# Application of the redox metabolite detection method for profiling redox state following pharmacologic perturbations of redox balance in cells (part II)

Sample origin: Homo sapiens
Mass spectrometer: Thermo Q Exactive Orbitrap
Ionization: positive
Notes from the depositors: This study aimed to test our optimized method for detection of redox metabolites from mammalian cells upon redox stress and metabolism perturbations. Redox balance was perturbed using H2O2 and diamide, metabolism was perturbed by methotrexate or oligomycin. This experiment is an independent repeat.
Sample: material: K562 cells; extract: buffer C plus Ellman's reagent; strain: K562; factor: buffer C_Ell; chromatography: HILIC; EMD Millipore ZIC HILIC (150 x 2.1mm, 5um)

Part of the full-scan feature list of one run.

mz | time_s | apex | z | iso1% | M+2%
136.021 | 222 | 9.3e4 | - | - | -
270.060 | 222 | 9.0e4 | - | - | -
172.152 | 222 | 7.8e4 | - | - | -
445.936 | 225 | 4.6e5 | - | - | -
199.027 | 225 | 4.2e5 | - | - | -
143.081 | 225 | 4.2e5 | - | - | -
194.084 | 225 | 2.2e5 | - | - | -
523.955 | 225 | 2.1e5 | - | - | -
447.941 | 225 | 1.9e5 | - | - | -
116.070 | 225 | 1.6e5 | - | - | -
132.102 | 225 | 1.0e5 | - | - | -
177.113 | 225 | 8.5e4 | - | - | -
97.102 | 225 | 8.0e4 | - | - | -
190.107 | 227 | 3.9e5 | - | - | -
88.076 | 227 | 3.4e5 | - | - | -
131.034 | 227 | 3.3e5 | - | - | -
157.170 | 227 | 3.1e5 | - | - | -
868.884 | 227 | 2.9e5 | - | - | -
119.085 | 227 | 1.7e5 | - | - | -
131.162 | 227 | 1.6e5 | - | - | -
533.017 | 227 | 1.5e5 | - | - | -
201.024 | 227 | 1.4e5 | - | - | -
111.092 | 227 | 1.2e5 | - | - | -
198.127 | 227 | 1.1e5 | - | - | -
147.091 | 227 | 1.0e5 | - | - | -
76.356 | 227 | 8.1e4 | - | - | -
90.091 | 227 | 8.0e4 | - | - | -
199.169 | 227 | 7.9e4 | - | - | -
428.950 | 229 | 3.5e5 | - | - | -
412.935 | 229 | 2.5e5 | - | - | -
630.047 | 229 | 1.7e5 | - | - | -
158.096 | 229 | 1.4e5 | - | - | -
161.096 | 229 | 1.3e5 | - | - | -
664.461 | 229 | 1.2e5 | - | - | -
172.169 | 229 | 1.1e5 | - | - | -
811.666 | 229 | 1.1e5 | - | - | -
159.117 | 229 | 8.5e4 | - | - | -
411.943 | 231 | 3.2e5 | - | - | -
228.232 | 231 | 1.7e5 | - | - | -
422.976 | 231 | 1.3e5 | - | - | -
